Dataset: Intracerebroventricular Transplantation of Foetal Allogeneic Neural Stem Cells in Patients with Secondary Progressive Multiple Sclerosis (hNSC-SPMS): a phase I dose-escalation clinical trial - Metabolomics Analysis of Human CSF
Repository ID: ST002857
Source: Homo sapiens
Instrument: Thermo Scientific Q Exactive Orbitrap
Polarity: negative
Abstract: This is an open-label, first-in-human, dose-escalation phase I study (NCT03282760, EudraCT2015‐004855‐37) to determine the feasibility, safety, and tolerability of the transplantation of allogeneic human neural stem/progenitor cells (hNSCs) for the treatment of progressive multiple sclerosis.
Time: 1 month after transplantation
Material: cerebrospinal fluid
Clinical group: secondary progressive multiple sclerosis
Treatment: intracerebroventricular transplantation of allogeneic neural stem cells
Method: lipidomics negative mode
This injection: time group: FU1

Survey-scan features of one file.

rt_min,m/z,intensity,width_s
2.63,417.3228,1.5e5,7
2.64,507.0859,5.4e5,8
2.68,223.3754,8.2e5,11
2.68,158.9744,3.3e5,17
2.68,531.0467,1.5e5,4
2.69,449.0436,6.2e6,6
2.69,575.0699,6.8e5,5
2.69,509.0642,4.7e5,6
2.69,602.0891,4.6e5,5
2.69,623.1256,2.3e5,4
2.69,893.1563,1.7e5,6
2.69,579.0680,1.3e5,15
2.70,315.0585,3.0e5,24
2.70,597.0801,2.0e5,18
2.70,997.2584,1.8e5,9
2.70,437.0254,1.3e5,8
2.71,377.0037,1.3e6,6
2.71,419.0511,5.0e5,5
2.71,603.0874,4.2e5,5
2.71,347.0114,2.9e5,5
2.71,166.0865,2.1e5,61
2.71,595.1561,1.5e5,12
2.73,695.3123,1.0e6,5
2.73,304.9644,5.0e5,6
2.73,357.0138,4.8e5,20
2.73,650.1076,3.1e5,5
2.73,604.0867,3.0e5,6
2.73,1224.2745,1.7e5,3
2.73,1078.2528,1.2e5,17
2.75,313.0786,2.5e7,18
2.75,297.0471,2.0e7,18
2.75,298.0462,3.7e6,18
2.75,311.0993,1.5e6,11
2.75,151.0053,6.9e5,6
2.75,571.1116,6.2e5,10
2.75,581.1400,4.1e5,7
2.75,395.0686,3.9e5,9
2.75,312.0985,3.6e5,7
2.75,582.1408,2.7e5,7
2.75,730.1776,2.2e5,5
2.75,227.0286,2.1e5,8
2.75,729.1787,2.1e5,3
2.75,206.9963,2.0e5,7
2.75,396.0699,1.9e5,6
2.75,223.1226,1.8e5,11
2.75,598.0803,1.3e5,22
2.75,575.1064,1.2e5,6
2.76,255.2328,1.0e7,7
2.76,315.0751,3.4e6,18
2.76,299.0438,2.6e6,23
2.76,300.0435,3.3e5,15
2.76,283.0859,3.0e5,5
2.76,719.1494,2.8e5,4
2.76,746.1688,2.4e5,3
2.76,337.2363,2.3e5,7
2.76,721.1483,2.0e5,4
2.76,301.0411,1.5e5,9
2.77,1133.2232,2.6e5,14
2.77,755.1322,1.5e5,3
2.77,222.9334,1.5e5,12
2.78,599.0602,2.2e6,7
2.78,635.0369,1.0e6,4
2.78,463.0606,8.6e5,5
2.78,509.0095,4.3e5,6
2.78,431.0330,3.6e5,23
2.78,717.3571,3.5e5,10
2.78,662.0553,3.1e5,4
2.78,490.9976,1.9e5,13
2.78,449.0610,1.8e5,10
2.78,1062.1844,1.6e5,3
2.78,759.0430,1.4e5,7
2.78,358.0140,1.3e5,20
2.80,389.2910,1.9e6,5
2.81,281.2487,3.1e5,7
2.81,524.0615,1.5e5,6
2.82,433.0113,1.4e5,16
2.83,301.0231,3.3e5,18
2.84,596.1004,5.6e5,4
2.84,300.0255,4.5e5,42
2.84,506.0506,1.4e5,12
2.85,597.1001,4.3e5,3
2.85,529.1036,2.2e5,8
2.85,179.0556,1.5e5,5
2.85,530.1368,1.4e5,16
2.85,983.2061,1.3e5,8
2.87,460.0768,7.4e5,11
2.87,461.3892,1.7e5,8
2.88,543.1207,1.6e6,11
2.88,815.1793,1.6e6,5
2.88,460.0925,1.2e6,3
2.88,746.1380,8.3e5,6
2.88,431.1234,4.2e5,12
2.88,1135.2224,3.9e5,4
2.88,501.0870,3.6e5,11
2.88,1134.2239,3.4e5,10
2.88,735.0956,3.1e5,8
2.88,282.9948,2.7e5,12
2.88,393.0697,2.6e5,3
2.88,582.0497,2.5e5,24
2.88,461.3973,2.2e5,6
2.88,281.0160,1.5e5,8
2.88,432.0882,1.3e5,6
2.88,226.9867,1.3e5,8
2.89,461.1161,4.0e8,11
2.89,923.2398,4.1e7,5
2.89,521.1369,2.4e7,10
2.89,389.0766,1.5e7,11
2.89,465.1095,8.2e6,11
2.89,371.0659,4.1e6,14
2.89,593.1224,3.7e6,6
2.89,743.1395,3.0e6,6
2.89,497.0926,2.6e6,12
2.89,816.1798,1.4e6,4
2.89,317.0369,6.9e5,11
2.89,683.1729,6.3e5,4
2.89,525.1325,5.5e5,11
2.89,833.1897,4.3e5,7
2.89,834.1895,3.7e5,5
2.89,151.0061,3.4e5,7
2.89,905.2292,3.1e5,4
2.89,339.0019,2.6e5,6
2.89,431.0861,2.6e5,6
2.89,460.8441,2.3e5,5
2.89,432.1232,2.2e5,4
2.89,504.1217,2.1e5,5
2.89,653.0887,2.0e5,6
2.89,746.3896,1.8e5,10
2.89,525.1111,1.6e5,10
2.90,510.1199,3.2e5,27
2.90,359.0838,1.8e5,12
2.92,314.0779,5.2e6,5
2.92,151.0053,7.3e5,7
2.92,655.1592,4.4e5,6
2.92,135.0471,2.9e5,9
2.92,299.0509,2.5e5,12
2.92,159.9446,1.4e5,26
2.93,150.0080,1.0e6,16
2.93,1073.2559,7.9e5,5
2.93,645.1303,4.7e5,6
2.93,535.1344,4.4e5,27
2.93,997.2589,1.5e5,4
2.95,998.2597,1.6e5,5
2.96,475.1313,3.2e5,5
2.97,745.3877,2.1e5,10
2.98,283.2643,8.9e6,6
2.98,365.2672,2.0e5,5
2.99,417.3227,2.1e5,5
2.99,733.0652,1.6e5,11
3.01,655.1234,3.3e5,6
3.01,595.1552,3.2e5,5
3.01,253.0752,2.9e5,5
3.03,521.0827,5.9e7,4
3.03,445.0848,8.5e6,11
3.03,449.0434,4.2e6,4
3.03,611.1330,3.8e6,4
3.03,581.1041,2.9e6,4
3.03,647.1096,2.3e6,6
3.03,491.0904,2.0e6,4
3.03,525.0773,2.0e6,4
3.03,674.1287,1.4e6,5
3.03,377.0038,1.2e6,5
3.03,1223.2737,1.1e6,3
3.03,419.0509,7.5e5,4
3.03,603.0862,6.4e5,4
3.03,509.0645,4.9e5,4
3.03,304.9644,3.6e5,10
3.03,695.1658,3.4e5,12
3.03,347.0112,3.2e5,4
3.03,522.3250,2.7e5,5
3.03,803.1066,1.9e5,8
3.03,589.0704,1.3e5,4
3.03,551.1112,1.2e5,4
3.04,150.0080,9.2e5,4
3.04,729.1775,5.1e5,5
3.04,730.1777,4.8e5,5
3.04,719.1496,4.7e5,8
3.04,743.1905,3.0e5,5
3.04,696.1689,2.5e5,4
3.04,746.1690,2.4e5,6
3.04,437.0251,1.6e5,4
3.04,403.0923,1.5e5,8
3.04,821.1167,1.3e5,10
3.04,657.1407,1.3e5,6
3.06,581.0503,3.9e5,22
3.06,731.0667,3.0e5,10
3.06,732.0676,2.4e5,9
3.06,1283.2400,2.0e5,5
3.07,671.0999,6.0e6,5
3.07,707.0768,9.2e5,5
3.07,734.0956,3.6e5,8
3.07,736.0944,2.0e5,5
3.07,583.0481,1.3e5,5
3.08,596.1219,2.4e5,5
3.09,519.1036,4.4e5,10
3.10,669.1201,3.2e5,9
3.13,505.0510,2.9e5,21
3.13,595.1015,1.8e6,8
3.13,685.1158,1.4e5,16
3.15,535.0987,8.2e5,4
3.15,803.1974,1.7e5,4
3.15,793.1690,2.1e5,4
3.15,820.1878,2.0e5,4
3.15,804.1973,1.4e5,4
3.16,311.2959,1.4e5,5
3.21,803.1611,1.6e5,4
3.24,745.1391,1.4e6,10
3.24,806.1354,1.6e5,7
3.26,893.1574,2.2e5,9
3.26,533.1559,1.5e5,4
3.30,743.1917,3.1e5,5
3.32,683.1732,2.9e5,5
3.33,593.1229,3.3e6,5
3.33,719.1501,1.6e5,6
3.33,746.1693,1.4e5,4
3.36,187.0093,2.1e5,29
3.45,236.9922,2.0e5,31
3.47,533.4068,2.6e5,23
3.49,473.3855,2.0e5,24
3.78,701.5951,6.6e5,15
3.79,641.5732,1.8e5,15
3.79,677.5507,1.4e5,13
3.90,785.6712,1.5e5,18
4.31,389.3098,4.7e5,59
4.31,210.9496,1.6e5,62
4.38,182.9294,1.3e5,65
4.39,411.1584,1.7e5,56
4.39,209.9487,1.3e6,63
4.40,477.2498,2.1e5,64
4.41,287.9947,2.0e5,63
4.43,211.9463,1.8e5,62
4.44,436.2063,2.0e5,63
4.44,525.2499,1.9e5,67
4.50,435.2028,7.5e5,67
4.70,202.9871,2.3e5,5
4.70,192.9581,1.3e5,31
4.71,217.0029,2.7e6,9
4.71,359.0154,2.3e5,3
4.71,187.0094,2.1e5,5
4.71,343.0377,1.8e5,3
4.72,201.0252,3.0e6,5
4.72,236.9923,2.9e5,4
4.72,283.0291,1.8e5,3
4.73,234.9758,4.9e5,28
4.75,158.9746,2.7e5,38
4.82,521.0833,1.7e5,7
